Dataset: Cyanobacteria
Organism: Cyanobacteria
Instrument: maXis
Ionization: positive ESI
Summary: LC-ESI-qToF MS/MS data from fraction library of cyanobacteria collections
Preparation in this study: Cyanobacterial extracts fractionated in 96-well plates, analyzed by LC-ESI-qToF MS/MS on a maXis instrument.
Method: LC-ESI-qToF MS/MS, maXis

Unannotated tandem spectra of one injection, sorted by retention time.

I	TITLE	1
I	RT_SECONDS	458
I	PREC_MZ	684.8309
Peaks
628.4805 18% | 521.2582 18% | 513.7845 18% | 474.3776 100% | 469.2042 18% | 456.3681 29% | 447.3472 60% | 446.3466 80% | 430.0856 18% | 429.3364 19% |
350.1872 18% | 338.1676 18% | 337.2425 19% | 301.1334 20% | 300.0811 18% | 261.1409 21% | 243.1457 18% | 241.1114 18% | 236.9673 18% | 236.1483 77% |
162.1101 21% | 144.0970 18%
$$$$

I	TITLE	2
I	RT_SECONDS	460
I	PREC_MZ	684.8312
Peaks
625.4509 27% | 599.3875 22% | 564.5262 24% | 475.3777 31% | 474.3734 45% | 456.3651 46% | 448.3442 32% | 447.3487 34% | 446.3456 97% | 429.3402 37% |
375.2514 25% | 369.2980 22% | 355.2247 27% | 335.1881 23% | 311.0269 24% | 275.0356 22% | 236.1495 100% | 162.1227 22% | 144.1017 65% | 131.0786 24% |
115.0859 21% | 109.0615 21%
$$$$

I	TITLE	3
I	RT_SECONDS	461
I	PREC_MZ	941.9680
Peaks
939.5991 57% | 939.4229 44% | 938.1637 42% | 920.1430 41% | 860.5115 46% | 779.5626 74% | 687.3970 47% | 686.3804 55% | 677.3286 42% | 659.3666 100% |
605.4477 50% | 554.3967 40% | 538.3456 47% | 536.1271 41% | 529.3480 45% | 455.2102 42% | 406.1659 46% | 396.2534 50% | 340.3026 76% | 273.7134 41% |
253.1695 44% | 184.0744 54%
$$$$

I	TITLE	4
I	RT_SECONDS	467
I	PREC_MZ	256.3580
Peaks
245.1667 98% | 237.1848 75% | 234.1118 66% | 232.1430 63% | 227.1644 83% | 214.1276 71% | 212.0594 90% | 195.1349 59% | 186.1783 59% | 169.1937 68% |
165.1570 66% | 161.0755 93% | 159.1141 83% | 158.1592 100% | 158.1067 85% | 155.9746 90%
$$$$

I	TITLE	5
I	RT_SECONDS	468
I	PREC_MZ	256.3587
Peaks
254.1525 61% | 243.0558 65% | 233.0505 61% | 226.1100 62% | 195.1239 59% | 189.1634 100% | 186.0834 64% | 179.0607 64% | 176.0855 74% | 175.0482 87% |
170.9273 81% | 162.1456 84% | 161.1589 75% | 157.0801 65% | 143.0884 71% | 139.0353 62% | 137.0946 81% | 133.1026 62% | 105.0815 65% | 102.0903 59% |
98.9976 75% | 54.9199 75%
$$$$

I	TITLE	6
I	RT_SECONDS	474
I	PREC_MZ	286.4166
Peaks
284.3323 100% | 284.2924 47% | 284.2494 29% | 284.1856 17% | 258.2323 20% | 255.1526 19% | 239.2394 24% | 230.1553 23% | 229.2174 17% | 227.1853 16% |
222.1092 17% | 220.9334 21% | 216.9233 20% | 199.1498 17% | 181.1007 16% | 174.0869 29% | 162.9294 18% | 155.0911 24% | 154.0866 21% | 144.0969 19% |
141.1596 21% | 129.0700 23%
$$$$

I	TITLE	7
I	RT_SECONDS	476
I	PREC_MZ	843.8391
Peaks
841.4498 13% | 840.4856 19% | 675.3883 14% | 670.1392 13% | 650.2405 17% | 638.8083 13% | 619.5561 14% | 618.5071 30% | 617.5104 100% | 605.2841 14% |
577.2295 13% | 491.2585 13% | 474.3946 13% | 465.2594 13% | 436.1188 13% | 416.2011 14% | 380.2784 22% | 313.2706 15% | 298.3288 14% | 266.1778 14% |
184.0691 26% | 147.1175 12%
$$$$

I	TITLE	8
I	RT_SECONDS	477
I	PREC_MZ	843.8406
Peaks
841.5302 35% | 840.4882 43% | 683.5475 19% | 661.5336 23% | 660.8326 24% | 618.5117 43% | 617.5099 100% | 583.2485 23% | 579.2968 21% | 508.2556 19% |
480.3379 21% | 460.7892 20% | 386.8980 25% | 380.2799 20% | 379.2792 29% | 339.9113 21% | 334.1759 19% | 313.2754 20% | 285.1356 19% | 226.9723 21% |
177.1299 21% | 158.9610 19%
$$$$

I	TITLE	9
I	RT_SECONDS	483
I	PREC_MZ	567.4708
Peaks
565.3675 43% | 550.2537 37% | 549.2496 72% | 541.2767 30% | 540.2623 41% | 539.2595 53% | 538.2521 40% | 524.2693 96% | 523.2693 100% | 495.2647 37% |
494.2617 40% | 480.2224 42% | 477.2341 36% | 465.2261 75% | 451.2213 36% | 435.2185 40% | 430.9174 36% | 407.2242 38% | 372.2594 40% | 362.8784 31% |
226.9512 46% | 158.9641 33%
$$$$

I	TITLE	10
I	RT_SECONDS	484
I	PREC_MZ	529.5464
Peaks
527.2991 26% | 519.2876 26% | 468.8242 24% | 451.3466 24% | 401.2643 34% | 397.2680 95% | 379.2643 43% | 369.2361 25% | 365.2553 25% | 353.2050 33% |
335.2023 26% | 326.1849 25% | 297.1800 37% | 271.1635 100% | 258.1937 24% | 256.9766 25% | 243.1329 30% | 229.1147 23% | 182.0954 28% | 175.1017 25% |
151.0755 25% | 151.0388 30%
$$$$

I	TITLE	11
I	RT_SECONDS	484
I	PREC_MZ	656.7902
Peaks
654.3685 10% | 523.3448 9% | 450.2125 9% | 447.3495 53% | 447.1374 9% | 446.4434 8% | 446.3456 100% | 446.2626 8% | 437.2206 8% | 428.3383 22% |
377.3562 9% | 340.1754 10% | 295.1443 8% | 287.2462 9% | 285.2363 9% | 273.2430 8% | 237.1506 15% | 236.1505 52% | 226.9542 10% | 193.1910 8% |
162.1116 15% | 143.9464 11%
$$$$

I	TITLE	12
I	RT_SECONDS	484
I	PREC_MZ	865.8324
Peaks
762.5481 46% | 732.1191 46% | 707.3549 52% | 644.0797 48% | 626.4310 47% | 609.2539 49% | 603.8625 52% | 585.2676 54% | 584.2521 100% | 583.2580 93% |
339.2841 46% | 329.0447 52% | 325.1112 51% | 320.8699 54% | 313.2732 61% | 272.9930 63% | 270.9813 54% | 254.2440 45% | 252.9005 47% | 236.1406 51% |
184.0666 47% | 62.0806 47%
$$$$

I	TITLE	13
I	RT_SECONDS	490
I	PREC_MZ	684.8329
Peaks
639.3780 15% | 589.4075 16% | 476.3835 16% | 475.3890 24% | 474.3806 86% | 456.3598 18% | 448.3524 17% | 447.3531 32% | 447.0490 16% | 446.3502 100% |
428.3421 43% | 415.2962 15% | 332.2252 17% | 318.2908 15% | 272.7465 18% | 238.0955 21% | 237.1516 34% | 236.1464 68% | 171.1143 14% | 162.1153 16% |
144.1003 17% | 116.0334 16%
$$$$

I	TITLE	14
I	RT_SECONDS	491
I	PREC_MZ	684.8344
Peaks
680.9222 9% | 676.9557 8% | 591.1816 9% | 527.9160 11% | 526.0887 10% | 479.7969 9% | 475.3798 17% | 474.3808 39% | 456.3658 11% | 447.3463 20% |
447.3062 8% | 446.3486 100% | 446.2751 10% | 429.3389 27% | 428.3354 20% | 369.2363 8% | 355.2842 8% | 237.1506 9% | 236.1504 59% | 230.0674 8% |
145.0682 10% | 144.0988 12%
$$$$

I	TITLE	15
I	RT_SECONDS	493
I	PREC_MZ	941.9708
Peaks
939.6108 88% | 938.1212 60% | 869.4810 57% | 861.4948 66% | 860.5325 73% | 859.5031 59% | 731.3762 59% | 718.4644 53% | 714.0654 54% | 685.3760 100% |
660.4026 55% | 660.3605 72% | 636.3712 59% | 614.4510 67% | 585.2601 53% | 503.2566 52% | 369.1905 53% | 349.1002 57% | 226.9470 61% | 184.0751 54% |
134.0315 66% | 130.0438 55%
$$$$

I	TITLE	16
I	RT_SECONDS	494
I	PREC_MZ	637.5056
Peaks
634.4096 39% | 633.4731 32% | 577.2410 53% | 552.2297 32% | 551.2182 44% | 550.2768 50% | 550.2237 57% | 548.2225 44% | 547.2300 63% | 546.7489 29% |
546.2260 100% | 534.1938 32% | 519.2299 41% | 518.2259 73% | 516.4664 30% | 489.2669 28% | 446.2458 28% | 445.2123 31% | 327.1776 29% | 266.0479 36% |
259.1410 29% | 247.1207 30%
$$$$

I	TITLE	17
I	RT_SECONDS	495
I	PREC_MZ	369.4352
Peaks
351.1518 45% | 350.2612 71% | 327.2316 100% | 317.2586 54% | 306.1364 46% | 294.2185 46% | 293.1750 58% | 292.9979 39% | 276.1915 45% | 253.0778 44% |
245.0761 46% | 235.1295 52% | 163.1478 49% | 157.1023 49% | 139.9210 55% | 108.0538 76% | 104.9896 53%
$$$$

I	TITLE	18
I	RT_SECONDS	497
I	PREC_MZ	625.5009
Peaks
565.2384 42% | 550.2580 52% | 549.2316 44% | 540.2495 46% | 538.2592 100% | 526.2485 47% | 521.2500 65% | 510.4063 48% | 495.2756 84% | 477.1831 45% |
466.2325 49% | 451.2039 42% | 424.9023 52% | 412.1512 42% | 390.2830 54% | 360.2638 41% | 355.1192 43% | 291.0663 43% | 277.1082 50% | 221.1432 48% |
216.9214 49% | 189.0618 52%
$$$$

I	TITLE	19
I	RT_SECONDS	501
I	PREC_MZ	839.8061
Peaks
837.4788 18% | 618.5192 31% | 617.5143 100% | 584.2581 18% | 540.3102 16% | 457.6552 16% | 452.3156 17% | 417.3307 15% | 379.2786 23% | 353.2709 26% |
339.2943 21% | 335.2572 15% | 329.0775 14% | 301.2264 14% | 295.1308 16% | 230.9909 15% | 226.9525 37% | 213.1677 19% | 212.9821 18% | 184.0730 45% |
148.1233 14% | 146.9795 18%
$$$$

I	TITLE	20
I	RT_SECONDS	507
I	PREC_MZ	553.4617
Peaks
551.3563 100% | 550.5355 48% | 542.9514 62% | 536.5392 39% | 515.3699 41% | 466.3474 40% | 419.1842 43% | 385.1750 40% | 355.2330 44% | 328.1188 52% |
319.1196 44% | 314.1730 50% | 299.2364 41% | 295.1385 42% | 282.9030 39% | 237.1087 42% | 219.1039 41% | 175.0417 48% | 164.1182 43% | 137.0552 47% |
131.0857 38% | 128.9528 43%
$$$$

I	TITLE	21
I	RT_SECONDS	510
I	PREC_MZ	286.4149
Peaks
284.2942 42% | 284.2430 100% | 283.2426 35% | 271.1004 36% | 218.1273 32% | 217.1908 29% | 206.1956 27% | 201.1662 32% | 195.1689 34% | 192.0843 40% |
176.1546 32% | 174.1321 27% | 173.1331 29% | 163.1104 26% | 149.1306 32% | 148.1238 29% | 131.0744 28% | 121.0998 27% | 109.0993 26% | 99.0810 26% |
98.0577 32% | 84.0928 37%
$$$$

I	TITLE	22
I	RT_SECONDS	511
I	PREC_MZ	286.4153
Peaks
284.3246 34% | 284.2933 100% | 284.2430 44% | 268.2983 35% | 262.1586 35% | 255.1310 53% | 228.9771 40% | 200.1513 33% | 187.1439 39% | 178.9998 33% |
174.8444 40% | 168.8113 40% | 152.0805 44% | 151.1470 39% | 150.1358 36% | 147.1204 40% | 132.0901 41% | 123.1115 34% | 119.9199 45% | 99.1028 33% |
90.9763 41% | 55.0440 39%
$$$$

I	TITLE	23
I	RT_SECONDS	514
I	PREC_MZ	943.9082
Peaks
941.6171 100% | 926.5372 18% | 864.5520 18% | 856.4779 15% | 855.4759 79% | 846.4571 14% | 842.4614 16% | 841.4664 35% | 731.3908 16% | 717.3611 18% |
691.3455 21% | 631.3144 17% | 605.2552 21% | 547.2332 14% | 363.0874 23% | 356.3071 16% | 347.0887 29% | 294.9339 17% | 266.1466 15% | 245.0586 21% |
159.1148 16% | 158.9592 23%
$$$$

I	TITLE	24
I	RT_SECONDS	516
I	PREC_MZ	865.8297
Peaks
863.4867 52% | 863.1949 38% | 851.4489 57% | 778.6205 46% | 681.3984 37% | 585.2595 57% | 584.2510 48% | 583.2518 100% | 481.3035 38% | 431.9173 38% |
420.9827 37% | 413.7506 40% | 408.1275 47% | 339.1722 37% | 332.2994 37% | 297.0324 36% | 279.2038 37% | 266.0849 36% | 260.8942 45% | 257.1888 41% |
198.0485 38% | 129.0525 46%
$$$$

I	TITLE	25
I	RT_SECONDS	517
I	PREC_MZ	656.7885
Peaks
609.6250 4% | 548.1998 4% | 496.2619 3% | 483.2929 3% | 463.2508 3% | 457.8530 3% | 448.3521 11% | 447.3500 50% | 446.3477 100% | 429.3436 14% |
428.3364 29% | 384.3530 6% | 339.2896 4% | 335.1567 3% | 283.2082 3% | 237.1522 5% | 236.1483 59% | 226.9534 3% | 200.1206 6% | 162.1115 5% |
144.1021 10% | 92.0042 4%
$$$$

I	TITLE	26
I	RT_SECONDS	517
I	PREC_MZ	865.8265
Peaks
863.5404 17% | 847.5922 15% | 824.3775 16% | 733.5666 18% | 698.4742 15% | 649.3510 15% | 612.5814 16% | 609.2513 24% | 585.2491 16% | 584.2468 20% |
583.2464 100% | 561.2568 16% | 540.3357 16% | 526.2194 15% | 439.3892 21% | 407.1834 17% | 371.2217 18% | 331.2809 18% | 323.1461 15% | 231.0023 20% |
205.0544 17% | 135.0524 19%
$$$$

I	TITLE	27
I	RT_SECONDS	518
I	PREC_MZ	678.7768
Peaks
676.5219 17% | 675.4644 16% | 637.3193 32% | 615.1800 15% | 605.4915 25% | 604.4896 26% | 592.4653 57% | 591.4634 100% | 519.0911 16% | 499.8549 15% |
498.9033 15% | 435.3481 15% | 384.8401 16% | 336.1704 16% | 323.1320 16% | 318.1897 16% | 252.1494 21% | 241.1588 17% | 158.9627 15% | 113.0610 16% |
111.0787 19% | 106.0490 15%
$$$$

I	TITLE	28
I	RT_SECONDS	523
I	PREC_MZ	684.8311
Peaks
682.5079 20% | 681.5504 16% | 638.3526 16% | 564.5179 18% | 476.3860 28% | 475.3722 24% | 474.3787 100% | 456.3570 15% | 448.3515 19% | 447.3538 25% |
446.3464 83% | 429.3427 20% | 428.3336 38% | 397.0990 15% | 369.2253 15% | 294.9470 17% | 238.1516 19% | 236.1485 97% | 226.9532 19% | 158.9614 16% |
144.0997 28% | 130.0851 16%
$$$$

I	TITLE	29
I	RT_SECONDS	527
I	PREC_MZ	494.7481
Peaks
484.2813 80% | 465.9608 83% | 461.2990 73% | 443.2637 100% | 440.7661 83% | 428.2144 75% | 424.7057 86% | 424.2384 91% | 412.2469 80% | 401.3654 72% |
376.2027 80% | 288.9236 75% | 239.1292 84% | 235.0908 80% | 232.8961 73% | 224.0714 78% | 214.9239 73% | 207.0679 70% | 171.9151 72% | 162.0649 95% |
159.1120 70% | 97.0964 75%
$$$$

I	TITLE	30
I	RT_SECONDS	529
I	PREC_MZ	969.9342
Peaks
967.5567 91% | 952.5604 31% | 951.5687 45% | 950.5572 33% | 883.4938 39% | 882.4835 36% | 881.4894 100% | 866.5125 30% | 853.4961 39% | 840.4904 26% |
839.4785 44% | 829.4467 36% | 785.4236 34% | 748.3423 34% | 678.5338 33% | 657.3443 46% | 628.5372 27% | 607.3763 29% | 477.1505 42% | 210.9662 29% |
146.9805 26% | 135.0060 27%
$$$$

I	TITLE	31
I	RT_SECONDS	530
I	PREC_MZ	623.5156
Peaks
605.2708 61% | 560.2387 93% | 559.2335 66% | 552.2753 50% | 551.2590 92% | 550.2595 77% | 549.2416 56% | 535.2399 35% | 533.2408 35% | 532.9910 46% |
532.2404 53% | 531.2354 100% | 522.2225 55% | 518.2376 35% | 486.1833 38% | 476.2164 43% | 428.8161 35% | 365.0624 35% | 348.3320 44% | 263.1323 36% |
237.2250 42% | 156.9491 41%
$$$$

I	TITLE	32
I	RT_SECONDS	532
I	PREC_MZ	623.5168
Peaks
621.2206 42% | 605.2869 57% | 577.2303 81% | 559.2388 100% | 551.2682 48% | 550.2504 45% | 545.2802 39% | 532.2377 40% | 531.2266 50% | 515.2940 42% |
515.2549 41% | 503.2415 45% | 487.2390 53% | 486.2094 42% | 485.2295 53% | 475.2367 43% | 295.8265 52% | 286.1964 42% | 244.2214 37% | 240.2325 38% |
193.0206 40% | 165.0937 44%
$$$$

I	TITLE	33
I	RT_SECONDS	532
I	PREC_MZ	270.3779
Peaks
243.1249 85% | 225.2200 81% | 220.1099 77% | 192.8768 92% | 184.0267 100% | 158.9592 75% | 133.1008 67% | 116.1090 87%
$$$$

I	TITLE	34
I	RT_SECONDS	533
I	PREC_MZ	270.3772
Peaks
252.2004 100% | 230.9424 86% | 228.2258 73% | 158.9546 92% | 151.1451 84% | 124.0632 80% | 109.0975 82%
$$$$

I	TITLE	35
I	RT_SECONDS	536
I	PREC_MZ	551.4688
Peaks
549.3463 60% | 548.3439 61% | 517.7331 64% | 508.2709 59% | 507.2749 93% | 489.3589 55% | 481.2595 55% | 479.2331 81% | 478.2369 57% | 477.2458 59% |
463.3078 65% | 462.8197 59% | 435.2630 100% | 434.2561 64% | 419.2057 59% | 369.2470 73% | 368.1772 56% | 351.2218 57% | 333.2043 65% | 264.0706 60% |
241.1161 59% | 142.9394 73%
$$$$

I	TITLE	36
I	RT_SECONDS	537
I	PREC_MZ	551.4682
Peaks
549.3768 57% | 536.2098 49% | 521.2509 55% | 507.2749 76% | 503.2750 64% | 465.2114 69% | 463.2057 78% | 449.1919 100% | 448.2651 58% | 446.4175 53% |
439.3946 56% | 436.2568 60% | 435.2586 78% | 418.8757 49% | 399.2928 49% | 369.1973 50% | 331.9667 53% | 330.2576 51% | 267.0214 49% | 243.0573 57% |
223.1261 57% | 223.0607 53%
$$$$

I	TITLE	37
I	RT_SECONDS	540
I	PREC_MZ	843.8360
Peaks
842.2458 18% | 841.5167 26% | 840.4903 22% | 839.4890 20% | 811.4595 19% | 770.8701 16% | 660.5064 30% | 620.5347 20% | 619.5286 19% | 618.5173 77% |
617.5094 100% | 583.2493 15% | 379.2805 18% | 362.9313 19% | 353.2608 22% | 341.0528 25% | 325.2400 26% | 313.2721 20% | 257.2491 18% | 226.9496 32% |
183.1756 15% | 137.1307 16%
$$$$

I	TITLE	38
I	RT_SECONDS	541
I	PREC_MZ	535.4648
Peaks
533.3718 26% | 533.2561 100% | 521.4162 30% | 508.2766 25% | 507.2751 63% | 501.3921 28% | 490.2265 21% | 463.2893 29% | 463.2479 22% | 462.2325 28% |
461.2275 27% | 458.8427 21% | 448.2141 44% | 447.2168 92% | 435.2449 86% | 434.2481 45% | 434.1997 21% | 433.2103 32% | 374.7738 27% | 373.2714 29% |
149.1361 23% | 109.0311 26%
$$$$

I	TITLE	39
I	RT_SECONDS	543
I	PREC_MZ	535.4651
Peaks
533.3652 17% | 533.3309 13% | 533.2455 18% | 532.3398 17% | 524.8749 12% | 522.8436 12% | 520.2495 12% | 517.4069 14% | 508.2747 17% | 507.2761 89% |
507.2328 20% | 506.2340 15% | 461.2372 19% | 447.2179 100% | 436.2635 26% | 435.2506 53% | 434.2457 16% | 433.2024 22% | 376.2234 12% | 268.1084 16% |
265.0367 12% | 137.1327 12%
$$$$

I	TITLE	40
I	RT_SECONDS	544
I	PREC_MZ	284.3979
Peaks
265.2466 59% | 219.2169 35% | 215.1792 35% | 209.1874 38% | 201.1641 100% | 193.2036 40% | 187.1471 79% | 182.1103 36% | 177.1595 56% | 175.1465 89% |
165.1633 78% | 149.1320 49% | 147.1162 35% | 145.1061 35% | 143.0798 40% | 139.1091 38% | 137.1304 72% | 135.1148 73% | 124.1209 43% | 109.1027 41% |
93.0687 43% | 91.0505 36%
$$$$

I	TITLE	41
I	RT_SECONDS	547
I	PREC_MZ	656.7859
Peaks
655.2191 6% | 654.4081 5% | 619.2646 4% | 451.1641 4% | 448.3510 5% | 447.3483 39% | 446.3466 100% | 437.2032 4% | 429.3416 14% | 428.3343 39% |
427.3730 3% | 385.3445 5% | 330.2612 4% | 306.8947 4% | 285.2368 6% | 268.3105 5% | 253.9193 4% | 241.1561 3% | 237.1503 8% | 236.1474 70% |
144.1015 15% | 78.9498 4%
$$$$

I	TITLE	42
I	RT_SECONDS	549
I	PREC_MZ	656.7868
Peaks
654.2296 4% | 653.3901 3% | 627.0735 3% | 476.7067 3% | 465.2928 3% | 448.3539 13% | 447.3505 32% | 446.3477 100% | 429.3435 11% | 428.3354 32% |
413.2702 3% | 384.3537 5% | 342.2634 3% | 246.1632 3% | 238.2275 3% | 238.1557 6% | 237.1532 5% | 236.1489 52% | 231.1390 3% | 204.9153 4% |
162.1130 4% | 144.0989 5%
$$$$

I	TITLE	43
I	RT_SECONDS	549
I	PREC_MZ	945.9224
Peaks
831.4695 33% | 801.4554 51% | 760.4319 41% | 745.3986 36% | 731.3804 48% | 679.5388 34% | 675.3002 34% | 660.3771 35% | 659.3547 71% | 647.2955 40% |
644.0291 72% | 633.2714 45% | 555.3141 39% | 547.2347 77% | 535.1625 56% | 491.1764 44% | 463.1480 79% | 363.0870 100% | 347.0935 93% | 200.9468 49% |
156.0427 34% | 93.0745 36%
$$$$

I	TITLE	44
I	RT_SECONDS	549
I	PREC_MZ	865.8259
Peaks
862.5588 44% | 849.4290 30% | 816.5082 28% | 629.4326 28% | 610.2681 40% | 609.2618 100% | 601.4686 31% | 584.2563 71% | 583.2518 87% | 471.1382 40% |
431.9225 28% | 371.1842 32% | 345.0177 35% | 331.1840 28% | 283.1132 28% | 270.9853 48% | 267.0863 35% | 226.9502 39% | 212.9833 31% | 184.0733 27% |
149.0193 28% | 94.0002 30%
$$$$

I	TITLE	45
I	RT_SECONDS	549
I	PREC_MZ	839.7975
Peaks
837.5767 22% | 811.4648 11% | 702.8723 16% | 690.5259 10% | 674.5299 9% | 630.4016 10% | 629.4476 9% | 618.5103 30% | 617.5796 14% | 617.5140 100% |
605.2973 19% | 577.2481 9% | 564.4921 9% | 362.9253 16% | 350.0814 8% | 339.2941 11% | 314.2817 11% | 255.2465 9% | 235.2046 10% | 226.9496 14% |
184.0744 15% | 97.1007 10%
$$$$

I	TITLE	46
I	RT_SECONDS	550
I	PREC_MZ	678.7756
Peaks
613.3364 23% | 604.4921 62% | 592.4669 49% | 592.4012 23% | 591.5506 26% | 591.4604 100% | 583.2347 22% | 520.2418 21% | 482.4655 23% | 475.7598 25% |
475.1177 22% | 447.3384 22% | 446.3878 22% | 446.3477 24% | 443.1773 24% | 393.3267 25% | 364.2584 34% | 319.2204 22% | 267.9943 28% | 236.1505 37% |
211.0998 22% | 127.0532 21%
$$$$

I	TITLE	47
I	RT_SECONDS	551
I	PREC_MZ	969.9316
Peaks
967.6833 21% | 967.5591 15% | 952.5670 16% | 948.7579 8% | 895.5153 10% | 869.4822 8% | 841.4377 10% | 840.4346 46% | 839.4359 100% | 784.4529 10% |
759.3831 10% | 619.5225 8% | 533.4901 8% | 496.5692 8% | 430.9077 9% | 425.9223 8% | 366.2439 9% | 362.2714 8% | 337.1570 8% | 300.1624 8% |
277.1602 8% | 226.9477 10%
$$$$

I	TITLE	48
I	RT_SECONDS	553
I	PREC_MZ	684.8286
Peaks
682.5648 32% | 681.5082 13% | 681.4062 11% | 648.1426 10% | 579.5024 9% | 474.4568 16% | 474.3759 50% | 456.3747 18% | 453.8056 9% | 447.3497 42% |
446.3448 100% | 428.4147 9% | 428.3356 12% | 388.2840 9% | 282.8374 9% | 279.0685 9% | 257.2343 10% | 237.1537 10% | 236.1484 74% | 168.0683 9% |
143.0870 11% | 127.1072 10%
$$$$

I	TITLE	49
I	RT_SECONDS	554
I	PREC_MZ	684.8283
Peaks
682.5570 38% | 681.4852 11% | 668.7739 10% | 475.3871 11% | 474.3809 72% | 472.3571 13% | 457.3694 9% | 456.3659 30% | 448.3519 11% | 447.3496 23% |
446.3467 100% | 428.3358 25% | 424.7192 9% | 413.3816 9% | 384.3643 12% | 266.2541 10% | 250.2478 10% | 237.1501 15% | 236.1495 72% | 200.1265 9% |
162.1143 14% | 144.1008 9%
$$$$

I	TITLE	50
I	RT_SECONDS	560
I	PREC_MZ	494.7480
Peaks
492.2912 69% | 476.6715 76% | 451.3285 79% | 425.3060 68% | 413.1970 66% | 403.7381 66% | 403.6702 79% | 403.2664 76% | 385.2036 87% | 357.1495 66% |
355.8720 63% | 353.2903 86% | 349.1100 70% | 323.1931 65% | 296.2036 75% | 288.9190 94% | 282.2851 76% | 226.9483 100% | 167.1432 86% | 165.1656 66% |
158.9645 75% | 128.0555 69%
$$$$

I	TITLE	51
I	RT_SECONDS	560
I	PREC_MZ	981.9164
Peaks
820.4977 29% | 819.5208 25% | 782.7863 22% | 711.8387 22% | 706.3491 26% | 705.3398 44% | 697.9390 23% | 679.3293 100% | 656.5139 19% | 627.8006 19% |
607.3630 28% | 594.2379 22% | 576.8556 24% | 545.4180 20% | 378.1903 20% | 362.9394 32% | 283.2052 21% | 226.9533 19% | 184.0702 20% | 173.0405 19% |
158.9657 22% | 157.0634 21%
$$$$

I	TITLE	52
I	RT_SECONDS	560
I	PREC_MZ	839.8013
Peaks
811.4520 31% | 660.4532 21% | 634.8674 24% | 618.5154 24% | 617.5103 100% | 583.2545 38% | 563.5086 19% | 520.3555 21% | 475.2692 21% | 459.2855 19% |
379.2792 42% | 362.8885 20% | 353.2704 33% | 347.2213 24% | 313.2728 26% | 248.9997 35% | 231.9988 20% | 226.9480 21% | 212.9805 20% | 184.0733 39% |
183.9352 23% | 158.9604 23%
$$$$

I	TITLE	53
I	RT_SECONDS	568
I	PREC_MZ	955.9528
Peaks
954.2236 58% | 913.4175 56% | 875.0092 48% | 810.0645 67% | 793.5656 46% | 762.3920 47% | 699.3469 68% | 678.5171 44% | 660.3579 58% | 659.3716 100% |
599.6818 45% | 479.3590 47% | 430.3510 50% | 349.1686 52% | 337.1850 53% | 244.9370 43% | 226.9504 43% | 204.9402 46% | 188.1471 44% | 158.9641 46% |
148.9193 48% | 135.0523 45%
$$$$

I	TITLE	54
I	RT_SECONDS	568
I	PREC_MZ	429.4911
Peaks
427.4416 20% | 406.7937 21% | 396.1404 22% | 387.2558 33% | 386.7351 26% | 382.2480 28% | 362.9407 21% | 337.6857 26% | 301.1791 20% | 289.2022 24% |
285.1905 26% | 259.1998 22% | 249.8728 28% | 246.1202 21% | 245.1127 30% | 241.0874 21% | 231.1375 100% | 227.1291 25% | 226.9487 66% | 192.1395 23% |
158.9640 49% | 130.9491 25%
$$$$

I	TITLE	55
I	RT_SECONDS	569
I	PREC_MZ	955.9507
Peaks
927.4766 57% | 913.4343 73% | 798.4836 76% | 705.3540 52% | 699.3419 67% | 660.3621 73% | 659.3441 100% | 658.4018 52% | 655.3300 73% | 641.2518 53% |
529.1347 56% | 430.9369 61% | 387.0087 54% | 357.1520 56% | 345.0198 57% | 315.3485 55% | 313.2659 83% | 309.2334 51% | 218.1212 63% | 202.1295 53% |
158.9599 51% | 148.9224 51%
$$$$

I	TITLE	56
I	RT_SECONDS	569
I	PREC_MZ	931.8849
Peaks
866.5151 21% | 770.5611 17% | 751.5405 31% | 681.3403 24% | 669.4476 23% | 654.3077 17% | 653.3152 100% | 651.4332 15% | 608.4890 25% | 607.5001 29% |
590.4757 16% | 589.4871 27% | 513.3164 16% | 508.4097 45% | 507.4048 77% | 495.5696 19% | 315.2777 18% | 314.2757 44% | 313.2729 91% | 277.2197 26% |
229.1516 17% | 227.1228 17%
$$$$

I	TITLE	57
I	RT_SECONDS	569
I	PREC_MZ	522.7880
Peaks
521.1637 66% | 485.7847 66% | 482.5135 67% | 481.2730 61% | 479.3192 100% | 477.2782 79% | 465.2092 62% | 463.3127 67% | 443.0205 67% | 437.3052 79% |
393.3448 72% | 388.8468 72% | 387.2827 79% | 313.2636 70% | 299.1482 84% | 273.0859 80% | 269.1639 80% | 256.2573 66% | 217.1143 72% | 211.9729 85% |
184.8885 72% | 174.1241 64%
$$$$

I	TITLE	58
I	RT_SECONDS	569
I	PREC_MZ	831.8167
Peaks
829.4571 8% | 813.5054 9% | 813.4567 11% | 669.4479 11% | 653.4374 7% | 652.4543 12% | 651.4484 17% | 615.4301 8% | 509.4175 13% | 508.4099 39% |
507.4049 100% | 413.2121 26% | 339.1828 7% | 315.2729 11% | 314.2741 8% | 313.2734 64% | 313.2072 7% | 313.0769 7% | 269.1741 18% | 239.2368 12% |
159.1118 10% | 149.1311 8%
$$$$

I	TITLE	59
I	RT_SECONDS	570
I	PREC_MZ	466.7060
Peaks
464.7400 33% | 464.3152 49% | 463.7929 36% | 463.3209 33% | 449.4475 35% | 446.2807 35% | 429.3298 100% | 424.2996 32% | 422.8702 38% | 407.3271 28% |
405.8144 32% | 388.2231 29% | 367.3396 41% | 354.9104 36% | 354.8092 34% | 343.2884 35% | 336.2643 30% | 330.9507 32% | 323.2313 27% | 307.2210 28% |
243.2516 33% | 217.2638 35%
$$$$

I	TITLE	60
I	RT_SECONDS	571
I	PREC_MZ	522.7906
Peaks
520.5764 100% | 479.3153 56% | 423.4392 47% | 411.2360 53% | 399.7362 56% | 385.2270 81% | 364.1923 46% | 363.7595 47% | 330.7986 46% | 284.2587 81% |
271.3163 48% | 270.3077 47% | 238.0717 48% | 223.9253 56% | 204.1062 48% | 192.0372 46% | 178.0930 60% | 173.1303 47% | 139.0472 47% | 137.8203 48% |
133.0661 56% | 75.1006 46%
$$$$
